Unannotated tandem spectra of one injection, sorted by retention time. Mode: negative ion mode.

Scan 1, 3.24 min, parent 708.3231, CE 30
173.0450(14)
174.0488(5)
179.0347(10)
191.0558(100)
192.0597(29)
353.0881(28)
354.0916(27)

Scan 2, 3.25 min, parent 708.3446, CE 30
173.0453(17)
174.0489(5)
179.0348(11)
180.0382(4)
191.0560(100)
192.0594(27)
353.0883(25)
354.0914(26)

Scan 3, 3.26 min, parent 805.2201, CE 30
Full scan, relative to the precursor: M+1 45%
173.0465(9)
191.0563(100)
353.0893(90)

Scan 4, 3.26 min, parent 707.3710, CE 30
173.0452(15)
179.0346(11)
191.0560(100)
353.0885(37)

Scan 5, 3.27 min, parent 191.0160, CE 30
108.0216(100)
109.0295(54)
127.0399(61)

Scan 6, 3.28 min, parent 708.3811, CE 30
173.0454(16)
174.0491(5)
179.0347(13)
191.0560(100)
191.1387(5)
192.0594(29)
353.0878(21)
354.0914(25)

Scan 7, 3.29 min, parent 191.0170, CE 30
109.0292(100)
109.1767(31)
111.0449(41)
127.0394(92)

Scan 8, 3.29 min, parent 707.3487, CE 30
173.0454(17)
179.0351(11)
191.0560(100)
353.0884(44)

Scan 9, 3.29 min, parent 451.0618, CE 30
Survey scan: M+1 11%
109.0294(4)
125.0235(9)
135.0446(5)
137.0248(11)
151.0398(8)
159.0428(4)
165.0184(7)
173.0474(4)
179.0359(19)
185.0628(4)
188.0462(5)
191.0556(100)
203.0718(12)
205.0505(14)
227.0725(5)
243.7442(5)
245.0815(34)
289.0717(47)
353.0895(4)

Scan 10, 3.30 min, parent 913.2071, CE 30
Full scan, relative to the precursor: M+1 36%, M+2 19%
625.1393(21)
761.1575(100)
913.2039(39)

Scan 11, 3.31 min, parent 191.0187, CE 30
109.0297(100)

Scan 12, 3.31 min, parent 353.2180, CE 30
127.0396(4)
135.0447(12)
173.0454(8)
179.0346(4)
191.0560(100)

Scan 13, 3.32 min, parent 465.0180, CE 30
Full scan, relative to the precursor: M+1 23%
191.0563(100)
192.9960(71)
303.0854(21)

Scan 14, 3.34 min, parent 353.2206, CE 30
135.0450(10)
173.0452(6)
179.0346(4)
191.0559(100)

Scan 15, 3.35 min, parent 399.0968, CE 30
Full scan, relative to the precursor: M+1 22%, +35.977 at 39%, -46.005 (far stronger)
135.0441(12)
176.0108(21)
191.0342(15)
191.0559(100)
357.0922(9)

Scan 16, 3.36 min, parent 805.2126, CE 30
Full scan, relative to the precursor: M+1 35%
165.0194(14)
179.0550(13)
191.0564(100)
263.0797(23)
327.0766(15)
353.0882(68)
463.0877(12)
643.1711(5)

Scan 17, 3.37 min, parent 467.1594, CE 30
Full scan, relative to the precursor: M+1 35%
244.9493(10)
409.1222(18)
467.1592(100)

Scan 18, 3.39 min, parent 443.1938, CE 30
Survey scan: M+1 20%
135.0454(64)
179.0335(88)
375.0715(95)
443.1947(100)

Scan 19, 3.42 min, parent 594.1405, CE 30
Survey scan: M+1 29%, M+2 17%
128.0333(37)
143.0453(30)
272.0888(77)
321.0432(100)

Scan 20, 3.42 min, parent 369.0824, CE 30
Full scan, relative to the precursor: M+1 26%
207.0509(100)

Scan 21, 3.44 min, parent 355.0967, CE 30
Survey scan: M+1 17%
160.0165(95)
175.0406(46)
191.0563(100)
192.0586(90)
193.0597(74)

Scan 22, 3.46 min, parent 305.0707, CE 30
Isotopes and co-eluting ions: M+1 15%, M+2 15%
225.1143(100)

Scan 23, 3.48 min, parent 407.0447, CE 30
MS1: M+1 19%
118.9804(30)
125.0244(100)
161.0238(35)
268.0886(15)

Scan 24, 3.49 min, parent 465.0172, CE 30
125.0235(10)
137.0240(82)
150.0317(7)
151.0397(9)
165.0195(7)
165.0551(8)
166.0262(10)
191.0561(100)
192.9963(49)
202.0636(12)
217.0875(8)
219.0675(5)
235.0988(7)
244.0756(20)
259.0999(7)
270.0539(4)
285.0775(10)
303.0878(94)
385.0601(6)

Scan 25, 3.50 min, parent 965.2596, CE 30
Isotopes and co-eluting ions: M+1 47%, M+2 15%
383.0963(23)
461.1130(12)
771.1821(100)
933.2360(88)
965.2546(96)

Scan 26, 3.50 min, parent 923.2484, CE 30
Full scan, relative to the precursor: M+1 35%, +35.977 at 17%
221.0759(6)
299.0574(41)
327.0531(17)
461.1054(19)
729.1694(100)
891.2217(38)
923.2551(33)

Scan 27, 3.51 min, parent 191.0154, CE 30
109.0293(100)
111.0434(39)
129.1534(23)

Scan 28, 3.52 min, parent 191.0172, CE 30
109.0285(100)
114.2909(31)

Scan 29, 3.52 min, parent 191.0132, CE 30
109.0286(100)
127.0392(35)

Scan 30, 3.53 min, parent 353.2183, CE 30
191.0560(100)

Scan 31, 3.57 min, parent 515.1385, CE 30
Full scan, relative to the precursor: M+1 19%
161.0242(56)
179.0363(26)
191.0561(100)
323.0778(64)
323.1612(5)
515.1453(9)

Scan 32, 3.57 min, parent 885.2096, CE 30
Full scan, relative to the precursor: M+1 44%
369.0842(30)
531.1141(100)
885.2114(17)

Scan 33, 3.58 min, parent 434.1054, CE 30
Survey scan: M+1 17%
133.0291(5)
135.0443(11)
161.0250(19)
173.0450(13)
179.0351(11)
191.0556(100)

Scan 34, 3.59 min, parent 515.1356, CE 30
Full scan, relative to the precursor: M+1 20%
135.0450(14)
161.0243(25)
173.0452(11)
179.0343(26)
191.0563(100)
323.0784(42)
353.0849(20)

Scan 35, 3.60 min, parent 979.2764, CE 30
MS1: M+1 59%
353.0858(9)
785.1969(100)
947.2558(23)
979.2756(83)

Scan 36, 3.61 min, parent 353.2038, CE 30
191.0560(100)

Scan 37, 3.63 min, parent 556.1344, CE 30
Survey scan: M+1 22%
125.0233(35)
161.0246(96)
179.0364(40)
192.0059(31)
199.0398(20)
281.0671(66)
284.0308(44)
285.0409(100)
326.0824(26)
383.0973(60)
384.1006(15)
385.0905(21)
517.1174(34)

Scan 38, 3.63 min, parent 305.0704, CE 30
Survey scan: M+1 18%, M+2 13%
225.1130(100)

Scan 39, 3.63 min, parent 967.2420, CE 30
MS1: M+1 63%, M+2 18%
299.0557(7)
341.0881(20)
383.0996(65)
392.7606(11)
395.2550(5)
425.1126(11)
463.0922(12)
485.1305(24)
503.1409(33)
635.3715(4)
639.1598(23)
681.1581(11)
787.2039(24)
805.2130(100)

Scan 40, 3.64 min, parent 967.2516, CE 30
251.0544(9)
341.0895(33)
383.1003(93)
485.1331(25)
503.1400(60)
504.1432(9)
621.1490(20)
639.1526(21)
773.1877(11)
787.2031(19)
804.2121(26)
805.2115(72)
935.2391(17)
967.2562(100)

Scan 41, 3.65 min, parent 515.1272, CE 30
133.0290(15)
135.0443(20)
161.0238(100)
173.0458(33)
179.0341(42)
191.0554(81)
281.0461(14)
297.0782(11)
323.0770(11)
341.0662(10)
353.0861(13)
471.1498(11)

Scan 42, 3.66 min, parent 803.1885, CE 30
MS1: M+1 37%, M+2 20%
179.0352(21)
191.0579(36)
297.0428(29)
317.0640(14)
353.0892(100)
405.1000(31)
449.0904(48)
486.3521(8)
515.1208(21)
609.1243(25)
623.1450(42)
641.1545(90)
803.1884(97)

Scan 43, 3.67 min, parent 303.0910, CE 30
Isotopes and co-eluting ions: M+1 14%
150.0312(100)

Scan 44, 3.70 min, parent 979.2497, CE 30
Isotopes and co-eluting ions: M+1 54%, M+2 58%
179.0341(6)
191.0548(16)
353.0882(56)
625.1428(100)
785.1942(50)
817.1922(5)
947.2455(9)
979.2398(9)

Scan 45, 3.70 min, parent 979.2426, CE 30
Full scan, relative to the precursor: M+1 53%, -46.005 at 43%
191.0560(20)
353.0887(32)
625.1431(100)
785.1948(37)
947.2466(10)
979.2438(8)

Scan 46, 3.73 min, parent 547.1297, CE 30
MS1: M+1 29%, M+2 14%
135.0458(9)
161.0237(41)
173.0456(11)
179.0347(30)
181.0491(9)
191.0558(42)
283.0246(17)
284.0327(100)
285.0389(7)
307.0821(47)
385.0873(12)
446.0862(18)

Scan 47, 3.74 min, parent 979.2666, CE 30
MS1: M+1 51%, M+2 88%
191.0561(13)
353.0885(21)
625.1418(68)
785.1959(100)
817.2125(14)
947.2479(16)
979.2722(24)

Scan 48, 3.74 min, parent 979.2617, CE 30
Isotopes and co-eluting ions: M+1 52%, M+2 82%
299.0580(5)
316.1665(5)
353.0888(19)
625.1425(58)
626.1426(6)
785.1967(100)
817.2271(13)
947.2461(20)
979.2644(14)

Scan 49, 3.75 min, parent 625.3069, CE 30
178.9988(4)
271.0247(5)
300.0279(100)
301.0357(16)

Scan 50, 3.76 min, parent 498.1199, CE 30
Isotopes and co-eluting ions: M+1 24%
128.0362(7)
143.0455(18)
192.0440(6)
225.0232(100)
254.0798(4)
272.0914(7)

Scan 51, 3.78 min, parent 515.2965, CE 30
135.0448(32)
155.0344(7)
161.0242(14)
173.0453(73)
179.0347(100)
191.0560(90)
335.0778(8)
353.0883(25)

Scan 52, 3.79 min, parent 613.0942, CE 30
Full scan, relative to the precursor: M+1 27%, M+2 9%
161.0242(7)
173.0449(11)
176.9722(4)
179.0343(20)
191.0560(29)
289.0711(18)
353.0883(100)
515.1216(37)
516.1248(5)

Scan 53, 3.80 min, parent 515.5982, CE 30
135.0447(26)
136.0480(8)
155.0342(5)
161.0245(11)
173.0454(56)
174.0488(18)
179.0347(85)
180.0383(30)
191.0562(100)
192.0596(25)
336.0811(5)
353.0880(17)
354.0916(18)

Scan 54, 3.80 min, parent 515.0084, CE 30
135.0447(25)
155.0346(5)
161.0242(11)
173.0453(54)
179.0347(91)
191.0560(100)
335.0775(6)
353.0882(23)

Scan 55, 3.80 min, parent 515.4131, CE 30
135.0448(27)
155.0347(5)
161.0241(10)
173.0453(50)
179.0348(84)
191.0559(100)
335.0785(5)
353.0882(20)

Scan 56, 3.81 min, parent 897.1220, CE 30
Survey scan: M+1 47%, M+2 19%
301.0357(100)
380.9935(96)
515.1187(34)
516.1216(7)

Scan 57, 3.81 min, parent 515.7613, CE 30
135.0448(19)
136.0482(10)
155.0342(4)
161.0238(9)
162.0275(5)
173.0453(47)
174.0487(20)
179.0348(78)
180.0382(47)
191.0561(100)
192.0593(40)
336.0812(6)
353.0878(13)
354.0916(22)

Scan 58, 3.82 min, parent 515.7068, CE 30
135.0445(19)
136.0482(8)
155.0346(4)
161.0243(7)
162.0277(5)
173.0455(44)
174.0488(18)
179.0347(80)
180.0381(44)
191.0561(100)
192.0594(38)
353.0878(12)
354.0917(23)

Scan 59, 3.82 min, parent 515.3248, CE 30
135.0448(25)
155.0349(4)
161.0241(9)
173.0453(38)
179.0347(80)
191.0560(100)
335.0776(5)
353.0885(19)

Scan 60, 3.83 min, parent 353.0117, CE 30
134.0373(4)
135.0450(70)
173.0452(6)
179.0344(27)
191.0557(100)

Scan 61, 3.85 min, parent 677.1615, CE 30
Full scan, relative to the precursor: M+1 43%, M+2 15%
173.0446(32)
179.0358(27)
191.0557(21)
281.0466(14)
297.0768(15)
323.0588(7)
335.0837(16)
341.0682(33)
341.0888(32)
353.0888(85)
497.1134(24)
515.1225(100)
516.1269(18)

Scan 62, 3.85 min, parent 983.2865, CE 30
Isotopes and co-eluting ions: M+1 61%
467.1596(100)
515.1196(15)
516.1208(4)

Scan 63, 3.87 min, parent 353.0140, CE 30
111.0443(6)
127.0415(6)
134.0376(14)
135.0447(96)
155.0329(5)
161.0236(7)
173.0458(16)
179.0349(36)
191.0557(100)

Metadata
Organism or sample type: Ipomoea batatas
Mass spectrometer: Shimadzu LCMS-9030
Study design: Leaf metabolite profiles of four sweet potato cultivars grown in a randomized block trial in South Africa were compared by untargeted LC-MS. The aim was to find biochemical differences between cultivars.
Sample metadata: method: reversed-phase C18, negative mode, Shimadzu LCMS-9030 qTOF; extract: 80% methanol; material: leaves; strain: Bellevue; chromatography: Reversed phase; Shim pack Velox C18 (100 x 2.1 mm, 2.7 um)
Project: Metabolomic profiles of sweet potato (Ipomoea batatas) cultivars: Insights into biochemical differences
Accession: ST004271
